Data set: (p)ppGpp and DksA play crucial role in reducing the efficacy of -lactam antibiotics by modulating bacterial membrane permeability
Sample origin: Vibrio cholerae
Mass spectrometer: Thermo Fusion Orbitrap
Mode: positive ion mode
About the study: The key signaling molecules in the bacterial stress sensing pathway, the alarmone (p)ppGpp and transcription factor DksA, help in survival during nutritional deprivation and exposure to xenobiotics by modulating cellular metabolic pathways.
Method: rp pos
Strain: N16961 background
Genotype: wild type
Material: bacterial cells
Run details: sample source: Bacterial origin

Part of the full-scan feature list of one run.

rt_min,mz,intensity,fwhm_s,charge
9.81,265.1801,2.4e4,7,-
9.81,197.1148,2.4e4,102,-
9.81,364.8539,1.8e4,35,-
9.81,133.1012,1.7e4,11,-
9.81,333.2058,1.4e4,14,-
9.84,205.9877,4.1e4,207,-
9.84,154.9557,2.5e4,184,-
9.84,257.1359,2.2e4,120,-
9.84,173.0961,2.0e4,21,-
9.84,274.2013,1.9e4,9,-
9.84,148.9756,1.6e4,46,-
9.84,243.1955,1.4e4,19,-
9.84,361.1995,1.3e4,14,-
9.84,333.2999,1.2e4,11,-
9.84,117.9893,1.1e4,25,-
9.87,231.1591,3.2e4,19,-
9.87,165.0907,2.5e4,12,-
9.87,341.1726,1.4e4,19,-
9.87,569.4888,1.4e4,12,-
9.90,505.2537,3.0e4,12,-
9.90,231.1371,2.7e4,14,-
9.90,329.1725,2.5e4,35,-
9.90,483.2719,2.5e4,19,-
9.90,353.1725,2.1e4,30,-
9.90,175.9852,1.7e4,125,-
9.90,256.0792,1.5e4,35,-
9.90,320.3164,1.5e4,11,-
9.90,137.0962,1.2e4,35,-
9.90,209.1900,1.2e4,14,-
9.90,112.1203,1.2e4,11,-
9.93,325.2717,4.0e4,9,-
9.93,401.4104,3.2e4,9,-
9.93,293.2088,3.2e4,7,-
9.93,337.0748,2.8e4,16,-
9.93,303.2891,2.8e4,7,-
9.93,367.2820,2.1e4,9,-
9.93,273.2425,1.8e4,102,-
9.93,233.0768,1.6e4,83,-
9.93,349.2003,1.2e4,7,-
9.93,251.2006,1.1e4,12,-
9.96,80.9480,3.8e4,42,-
9.96,708.5082,3.4e4,26,-
9.96,331.1897,2.7e4,14,-
9.96,410.0505,2.5e4,21,3
9.96,175.1482,2.5e4,18,-
9.96,715.4521,2.2e4,42,-
9.96,467.4095,1.5e4,44,-
9.96,305.2452,1.5e4,32,-
9.96,75.0442,1.3e4,14,-
9.96,203.0855,1.1e4,21,-
9.99,452.2773,4.4e4,16,-
9.99,584.4735,4.0e4,9,-
9.99,628.4997,2.9e4,9,-
9.99,267.1961,2.8e4,14,-
9.99,371.3268,2.8e4,10,-
9.99,289.1796,2.5e4,25,-
9.99,311.1633,2.2e4,9,-
9.99,225.1475,2.0e4,18,-
9.99,131.9614,1.8e4,246,-
9.99,268.1601,1.4e4,10,-
9.99,251.1281,1.3e4,12,-
9.99,380.7143,1.1e4,19,-
10.02,540.4472,4.6e4,9,-
10.02,391.3419,4.1e4,7,-
10.02,408.3684,3.9e4,9,-
10.02,521.4565,3.4e4,35,-
10.02,479.3944,2.7e4,7,-
10.02,259.1685,2.0e4,9,-
10.02,750.4655,1.7e4,16,-
10.02,557.2826,1.7e4,7,-
10.02,362.3395,1.6e4,14,-
10.02,107.0856,1.4e4,30,-
10.02,81.0172,1.4e4,108,-
10.02,693.4704,1.4e4,25,-
10.05,312.1967,3.4e4,18,-
10.05,313.1778,2.5e4,16,-
10.05,229.1799,2.2e4,39,-
10.05,413.3783,1.7e4,11,-
10.05,326.2124,1.5e4,26,-
10.05,351.0908,1.4e4,18,-
10.07,201.1274,4.5e4,9,-
10.07,284.2277,4.3e4,67,-
10.07,335.2960,3.9e4,7,-
10.07,297.1823,3.5e4,5,-
10.07,321.2062,2.6e4,32,-
10.07,343.1878,2.5e4,32,-
10.07,573.9068,2.3e4,18,-
10.07,372.7280,2.2e4,33,-
10.07,552.3950,2.2e4,9,-
10.07,225.1851,1.7e4,53,-
10.07,257.2112,1.6e4,11,-
10.07,88.9911,1.5e4,23,-
10.07,339.1933,1.3e4,11,-
10.10,273.1852,2.8e4,37,-
10.10,299.1978,2.5e4,7,-
10.10,685.4356,1.5e4,16,-
10.10,123.0554,1.4e4,11,-
10.10,379.2818,1.4e4,9,-
10.10,174.1278,1.2e4,18,-
10.13,279.2319,3.4e4,11,-
